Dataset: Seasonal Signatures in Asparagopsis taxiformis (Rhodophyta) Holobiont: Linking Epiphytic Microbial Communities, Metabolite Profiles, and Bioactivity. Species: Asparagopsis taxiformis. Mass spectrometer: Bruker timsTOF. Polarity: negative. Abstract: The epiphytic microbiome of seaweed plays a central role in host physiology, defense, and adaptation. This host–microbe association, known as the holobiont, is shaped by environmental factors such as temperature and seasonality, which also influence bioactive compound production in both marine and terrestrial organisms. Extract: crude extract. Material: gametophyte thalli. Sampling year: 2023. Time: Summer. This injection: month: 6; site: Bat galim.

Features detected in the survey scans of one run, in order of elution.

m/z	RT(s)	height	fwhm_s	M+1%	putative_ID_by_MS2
588.4314	545	7.8e3	8	-
505.3943	547	6.3e4	6	31
690.2849	548	2.0e4	30	30
676.2717	548	6.0e3	34	36
658.2783	548	5.6e3	18	31
331.2652	548	3.7e3	9	-
126.9052	550	4.6e5	114	-
604.4630	550	1.9e4	7	40
563.3999	550	1.7e4	9	37
787.4682	550	1.3e4	9	45
600.4318	550	9.9e3	7	-
284.2602	550	7.2e3	30	20
331.0570	550	6.0e3	9	-
672.2941	550	4.1e3	18	32
281.2493	552	6.4e5	7	19
737.4525	552	1.7e5	5	41
611.5450	552	1.3e4	9	45
409.2656	552	8.3e3	60	25
590.4470	554	9.2e3	9	-
607.4266	554	5.4e3	7	-
295.2650	555	1.6e4	9	19
763.4682	557	5.1e4	7	46
695.3132	557	1.5e4	7	-
407.2661	559	7.6e4	61	30
288.7793	559	1.9e4	15	-
606.4417	559	8.0e3	7	-
845.3929	559	7.4e3	7	34
813.4846	559	6.4e3	9	48
290.7764	559	6.2e3	13	-
843.3940	559	5.7e3	7	-
134.8949	559	4.9e3	72	-
700.3254	561	3.9e4	24	34	C37H43FN7O6-
577.4154	561	2.2e4	11	40
574.4521	561	1.2e4	7	36
782.8881	561	7.4e3	7	-
589.4159	561	7.1e3	9	-
680.3191	561	7.0e3	24	33
516.2890	561	5.5e3	24	31
602.4466	561	4.9e3	13	39
818.8639	561	4.8e3	7	-
820.8625	561	4.6e3	9	-
784.8852	561	4.5e3	7	-
307.2651	563	2.2e4	7	20
789.4835	563	1.4e4	9	46
510.2641	563	5.1e3	9	-
666.3036	563	3.9e3	25	34
839.4991	565	2.3e5	9	49
686.3097	565	8.1e4	25	28
665.4406	565	8.8e3	11	42
618.4425	565	7.2e3	9	-
997.4210	565	3.5e3	9	-
269.2493	568	1.1e5	17	19
453.2718	568	2.2e4	36	35
467.2873	568	2.2e4	59	35
561.4208	568	1.3e4	9	-
599.5456	568	3.7e3	15	44
172.9108	570	1.7e4	31	-
1001.3728	570	1.5e4	9	50
598.4519	570	1.5e4	7	-
547.4057	570	1.5e4	13	-
691.4563	570	1.1e4	9	34
815.4989	570	7.4e3	9	-
572.4365	570	4.4e3	6	-
591.4312	572	7.5e4	9	36
588.4676	574	4.1e3	9	-
765.4835	575	1.8e6	7	43
242.1768	575	3.2e4	13	-	C13H24NO3-
470.9693	575	5.7e3	9	-
575.4360	577	3.7e4	6	39
658.2783	577	2.3e4	11	29
672.2939	577	7.9e3	13	32
791.4989	579	8.3e4	7	42
841.5146	579	4.3e4	7	50
602.4477	579	5.1e3	7	-
157.1238	581	2.4e4	13	-
561.4203	581	2.2e4	9	34
600.4674	581	8.6e3	9	-
651.4960	583	5.4e3	9	-
295.2651	585	1.3e5	9	20
605.4465	585	2.1e4	7	38
779.4995	586	2.9e4	7	41
616.4627	588	1.3e4	7	-
575.4358	590	7.2e4	9	37
639.4963	592	5.8e3	7	-
383.3537	594	8.9e3	7	-
693.4722	595	4.2e4	9	44
672.2938	595	1.3e4	12	33
283.2648	597	8.1e5	7	19
793.5149	597	4.8e5	7	44
658.2783	597	3.9e4	11	29
613.5606	597	1.8e4	7	42
516.2890	597	1.6e4	14	29
391.0216	597	7.0e3	12	-
496.2828	597	6.6e3	14	26
556.3019	597	4.3e3	16	-
332.2973	597	4.1e3	16	-
405.0373	597	4.0e3	14	-
686.3094	599	2.9e5	14	30
700.3252	599	8.8e4	14	31
640.3036	599	1.2e4	14	29
476.2767	599	6.3e3	14	30
666.3027	599	4.1e3	16	-
680.3192	599	3.6e3	18	-
819.5308	601	1.5e4	7	44
769.5028	601	1.0e4	7	50
676.2793	601	7.1e3	19	30
480.9539	601	6.4e3	9	-
409.4054	601	3.8e3	44	32
741.5168	602	6.7e3	12	41
561.4564	602	5.5e3	11	-
309.2806	604	3.5e4	9	23
719.4879	604	2.2e4	7	42
589.4518	604	1.0e4	9	30
405.2868	604	5.8e3	53	-
603.4676	606	3.5e3	24	-
653.5120	608	7.1e3	8	40
745.5037	611	7.1e3	12	39
707.4883	613	1.0e4	9	42
575.4728	613	8.6e3	7	-
538.4487	613	4.9e3	9	-
441.2634	613	4.1e3	28	-
451.2939	614	1.0e4	117	32
421.8329	614	4.6e3	7	-
515.4152	616	1.2e4	7	-
720.2960	616	6.9e3	11	29
670.5099	618	1.5e4	7	40
377.2955	618	5.5e3	71	-
392.3148	618	3.7e3	26	-
389.3099	623	1.3e5	67	27
375.2942	623	8.5e4	69	29
821.5464	623	2.8e4	7	47
657.4775	625	5.4e3	7	-
367.3588	625	4.5e3	19	-
847.5673	625	4.3e3	27	57
218.8314	627	4.0e3	77	-
839.5898	628	8.0e3	19	53
323.2963	628	4.9e3	14	-
686.3097	630	1.0e5	16	32
700.3254	630	4.1e4	16	31
450.2971	630	1.7e4	114	-
297.2806	630	1.3e4	9	-
815.4964	630	1.1e4	9	52
829.5117	630	9.3e3	9	54
825.5732	630	9.1e3	17	54
443.8459	630	7.9e3	11	53
676.2787	630	6.7e3	21	36
645.4777	632	1.1e4	7	-
699.4241	632	5.7e3	7	-
671.4936	634	6.8e3	9	-
329.2889	635	9.6e4	44	25
422.8406	635	2.1e4	9	49
564.4644	635	5.2e3	9	-
214.8354	635	4.0e3	75	-
668.3193	637	1.0e4	12	36
682.3346	637	4.1e3	14	-
365.2855	641	1.7e4	11	27
435.8487	641	1.0e4	11	57
720.2956	641	8.0e3	13	32
216.8334	641	7.9e3	75	-
328.2860	641	3.7e3	13	-
734.3102	641	3.6e3	13	-
411.2911	641	3.6e3	12	-
112.9858	643	2.8e4	51	-
743.5326	643	9.2e3	11	48
659.4938	643	9.0e3	13	41
832.6787	643	6.3e3	75	-
663.4888	643	6.2e3	93	57
832.3250	643	5.7e3	27	40
769.5481	644	8.5e4	17	48
449.2952	644	4.6e4	111	-
326.2708	644	2.8e4	9	19
736.2905	644	7.2e3	11	37
695.4284	644	6.9e3	9	45
547.4229	644	6.6e3	93	47
818.3088	644	6.5e3	26	-
282.2811	644	6.1e3	11	-
344.2813	644	5.8e3	9	36
831.5047	644	5.4e3	11	-
732.2948	644	3.9e3	9	-
519.3915	646	3.0e5	111	38
689.5809	646	2.7e4	74	37
723.4554	646	4.5e3	75	-
549.3844	646	4.2e3	73	45
747.5193	648	6.9e4	9	47	PG 34:1, C40H77O10P [M-H]-
721.5034	648	3.4e4	9	42	PG 32:0, C38H75O10P [M-H]-
162.9827	648	1.4e4	8	-
116.9287	648	9.5e3	73	-
395.3900	648	8.9e3	23	27
931.4215	648	8.3e3	15	54
161.1006	648	5.2e3	55	-
534.3031	648	4.3e3	8	-
307.1960	648	3.6e3	70	-
773.5349	650	5.0e4	9	41	PG 36:2, C42H79O10P [M-H]-
713.4392	650	2.3e4	8	43
935.4092	650	1.0e4	9	47
172.9109	650	7.9e3	8	-
909.3935	650	7.0e3	11	47
617.4833	652	7.6e4	82	50
802.5251	652	1.3e4	8	52
787.5586	652	6.5e3	27	48
336.3278	654	1.6e5	8	24
785.6707	654	2.6e4	61	-
396.3490	654	1.5e4	8	-
681.4131	654	6.9e3	9	42
172.9582	654	5.5e3	30	-
795.5635	654	4.1e3	20	44
654.3034	656	4.5e4	7	30
484.3067	656	3.0e4	7	-
466.3329	656	7.4e3	9	75
801.5737	656	3.6e3	37	55
462.3599	658	4.0e4	7	33
857.4984	658	6.5e3	9	62
476.3874	658	6.1e3	66	-
867.5277	660	1.9e4	9	53
552.4644	660	1.8e4	11	36
881.5426	660	1.5e4	9	61
831.6761	660	9.2e3	75	-
611.3304	660	8.6e3	56	47
597.3689	660	6.3e3	44	48
639.5217	660	6.2e3	36	44
454.2738	660	5.0e3	61	40
762.5812	660	4.7e3	59	59
509.2622	660	4.5e3	127	-
457.8617	660	4.4e3	15	58
755.5285	660	3.6e3	20	-
718.3158	661	1.1e6	15	33	C37H42F2N7O6-
704.3003	661	1.1e6	15	30
312.2916	661	3.4e5	15	21
694.2715	661	2.4e5	12	28
473.3859	661	2.2e5	66	35
509.3627	661	1.8e5	24	38
533.4072	661	1.3e5	57	41
687.5796	661	1.3e5	69	52
677.5506	661	8.2e4	23	50
701.5952	661	7.4e4	47	52
533.3529	661	5.4e4	46	42
423.0281	661	5.4e4	15	11
579.3585	661	3.1e4	78	44
641.5741	661	2.8e4	40	52
653.4601	661	2.5e4	21	51
409.0123	661	2.3e4	15	10
551.3637	661	2.0e4	42	42
593.3748	661	2.0e4	49	48
786.6734	661	1.9e4	58	45
598.2759	661	1.8e4	15	32
365.1648	661	1.4e4	71	32
850.5070	661	1.2e4	26	48
840.4787	661	1.1e4	24	48
864.5229	661	8.5e3	22	48
578.2699	661	7.2e3	15	34
569.3299	661	7.0e3	20	44
705.5811	661	6.7e3	24	52
839.5898	661	6.3e3	13	-
653.5376	661	6.3e3	38	44
638.2886	661	6.2e3	15	32
620.4852	661	5.4e3	74	-
729.6268	661	4.5e3	46	53
719.5514	661	4.3e3	20	43
525.3114	661	4.2e3	67	36
221.0675	661	3.8e3	59	-
731.4385	661	3.5e3	21	58
587.3404	663	3.6e4	27	44
239.0782	663	3.1e4	74	17
443.2430	663	1.5e4	32	33
658.2924	663	1.3e4	15	29
411.3850	663	9.7e3	7	-
821.6469	663	9.0e3	23	70
804.5014	663	7.8e3	24	59
715.6105	663	7.5e3	64	57
817.5113	663	7.5e3	8	56
825.5735	663	7.4e3	15	50
735.5232	663	6.9e3	14	51
741.4797	663	5.5e3	5	-
831.5273	663	5.3e3	10	71
701.5428	663	4.9e3	41	63
417.3413	663	4.6e3	66	-
172.8433	663	4.5e3	82	-
182.9890	663	4.3e3	161	-
380.7149	665	1.4e4	47	-
648.3121	665	1.0e4	11	38
668.3193	665	7.5e3	11	41
493.3905	665	7.0e3	7	-
761.5795	665	6.5e3	61	-
662.3285	665	5.9e3	8	-
673.5091	665	5.9e3	8	-
761.5360	665	4.6e3	9	50
419.1522	665	4.4e3	30	-
732.3317	665	3.6e3	21	-
578.4800	665	3.6e3	7	-
311.2962	667	5.7e4	7	-
855.5838	667	3.7e3	5	-
709.4076	667	3.5e3	5	-
436.8566	669	1.5e4	8	45
767.4957	669	6.8e3	8	54
781.5121	669	5.8e3	8	52
242.7908	669	3.6e3	5	-
337.3121	672	2.3e4	7	26
434.3094	672	2.2e4	6	27
543.2704	672	4.9e3	6	-
545.2685	672	4.6e3	6	-
481.3332	677	1.0e4	7	38
460.3440	679	1.6e4	6	36
483.3487	680	2.6e4	6	36
185.0611	680	8.5e3	8	-
282.2810	684	2.2e4	10	22
672.2742	684	4.8e3	10	-
686.3095	685	1.2e5	11	29
700.3252	685	3.9e4	13	36
676.2803	687	9.7e3	12	33
516.2890	688	5.3e3	14	32
430.1618	689	5.7e3	7	-
497.3408	691	4.8e3	7	33
483.3255	691	3.6e3	6	-
983.5957	695	3.8e3	9	63
566.4796	696	6.1e3	12	45
997.6106	696	5.6e3	10	66
695.4284	696	5.1e3	18	47
154.9477	697	4.1e3	40	-
236.9165	701	3.2e4	13	-
237.9162	701	5.8e3	13	-
376.8567	701	3.8e3	10	-
240.9086	702	4.0e3	13	-
238.9125	703	1.6e4	13	-
178.9452	703	4.2e3	13	-
246.8985	710	4.6e3	22	-
352.8634	716	5.3e3	20	-
392.8571	716	4.3e3	23	-
286.8914	716	3.9e3	21	-
118.9519	717	5.3e3	18	-
824.7262	728	7.9e3	25	-
612.7986	729	1.5e4	25	9
640.7830	729	3.9e3	26	-
718.7628	730	6.3e3	23	-
632.7952	730	5.6e3	23	-
685.7775	730	3.7e3	21	-
144.9757	731	2.2e4	43	-
416.8429	731	5.8e3	45	-
665.7812	731	5.2e3	22	-
559.8168	731	4.5e3	23	-
400.8689	732	4.4e4	33	9
440.8612	732	1.7e4	32	-
206.9504	732	1.4e4	51	-
367.8835	732	1.3e4	27	-
506.8335	732	1.2e4	30	-
312.9149	732	1.2e4	44	-
408.8565	732	4.8e3	30	-
456.8355	732	4.4e3	38	-
417.8615	732	4.1e3	40	-
620.7861	732	3.8e3	23	-
355.8745	732	3.7e3	24	-
587.8003	732	3.5e3	24	-
188.9397	733	3.6e4	54	-
334.8970	733	3.4e4	40	-
100.9858	733	1.7e4	41	-
347.8873	733	1.4e4	26	-
122.9678	733	9.2e3	55	-
375.8709	733	4.3e3	29	-
162.9603	733	4.2e3	47	-
294.9045	734	2.7e4	40	-
579.8129	734	6.4e3	24	36
546.8262	734	5.4e3	31	-
384.8771	734	4.7e3	33	-
310.8784	734	4.2e3	51	-
376.9075	735	3.8e3	45	-
350.8711	736	5.1e3	49	-
117.9288	736	3.8e3	54	-
140.9784	736	3.5e3	46	-
228.9323	739	2.4e4	51	-
434.8552	740	3.7e3	52	-
194.9063	746	1.2e4	69	-
141.0172	789	4.9e3	120	-
394.8516	813	4.3e3	53	-
222.9154	816	4.7e3	56	-
400.8688	818	1.3e4	36	10
328.8808	818	4.8e3	68	-
416.8428	818	3.6e3	39	-
144.9652	819	3.8e3	14	-
440.8612	820	4.9e3	37	-
239.0781	823	3.1e4	9	15
261.0601	823	8.3e3	8	-
221.0674	823	5.0e3	9	-
301.0526	823	4.3e3	8	-
293.1764	825	6.4e4	6	17	C17H25O4-
236.1060	825	1.7e4	6	18
221.1549	825	1.2e4	6	-
315.1583	825	5.4e3	5	-
220.1473	826	7.8e3	7	-
182.9889	826	3.7e3	17	-
122.9678	828	9.9e3	45	-
204.9135	829	4.4e3	42	-
350.8710	832	4.1e3	39	-
310.8783	832	3.9e3	44	-
277.1848	834	8.6e3	6	-
235.1220	836	1.5e4	5	-
221.1549	836	9.4e3	6	-
292.1927	836	6.5e3	5	-
291.2002	838	5.8e3	6	-
311.1689	840	3.9e3	5	-
365.1647	860	8.0e3	32	-
305.1981	863	1.8e4	35	-
329.2889	864	1.8e4	40	26
407.2660	865	2.5e4	35	28
533.4073	866	4.6e3	32	48
718.3160	868	4.8e3	41	-
306.2000	868	4.3e3	34	-
443.2429	869	8.8e3	28	33
389.3097	872	9.4e3	35	-
473.3858	873	1.0e4	31	39
509.3626	873	6.1e3	29	-
445.2403	873	4.1e3	28	-
467.2874	874	4.6e3	32	-
205.1602	879	3.8e4	8	18
227.2021	885	1.7e4	5	17
